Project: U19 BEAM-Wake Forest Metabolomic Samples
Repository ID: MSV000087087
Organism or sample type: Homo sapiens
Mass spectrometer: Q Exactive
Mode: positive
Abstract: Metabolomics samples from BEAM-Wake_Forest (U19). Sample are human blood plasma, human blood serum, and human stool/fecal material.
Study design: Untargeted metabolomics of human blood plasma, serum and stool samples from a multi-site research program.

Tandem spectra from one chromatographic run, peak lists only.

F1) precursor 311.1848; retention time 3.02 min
# m/z (Th)|RA
209.1175|100
99.0441|80
125.0964|78
311.1837|74
126.0916|72
125.0600|72
107.0856|72
93.0699|63
95.0856|62
133.1015|58
109.0650|56
121.1014|56
109.1013|54
123.0807|52
137.0965|51
119.0858|50
292.1743|49
147.1171|46
127.0949|46
163.1117|45
293.1747|43
99.0805|43
105.0700|42
71.0494|42
135.0807|42
81.0700|40
153.0912|40
97.0649|40

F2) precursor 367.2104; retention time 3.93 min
# m/z (Th)|RA
367.2095|100
333.1701|23
93.0699|21
125.0963|19
107.0858|19
99.0442|16
315.1597|16
95.0856|16
109.1014|15
123.0808|15
149.0964|15
135.0808|15
109.0650|14
101.0599|14
251.1259|14
119.0859|13
133.1016|13
83.0493|12
95.0492|12
127.1121|12
167.1067|12
349.2006|12
97.0650|12
127.0757|11
99.0805|11
217.0861|11
153.0912|11
155.1067|11

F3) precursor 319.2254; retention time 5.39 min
# m/z (Th)|RA
319.2246|100
91.8885|13
95.0857|13
81.0702|10
64.9779|9
57.0703|7
119.0860|7
135.1172|7
85.1016|6
69.0704|6
206.1391|6
140.9719|5
134.9889|5
90.9768|5
93.0326|4

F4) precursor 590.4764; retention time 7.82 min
# m/z (Th)|RA
590.4764|100
81.0700|15
348.2517|12
109.1014|11
95.0855|11
333.2403|10
125.9823|7
391.4347|7
137.0959|7
325.0358|7
60.0776|6
51.0000|5
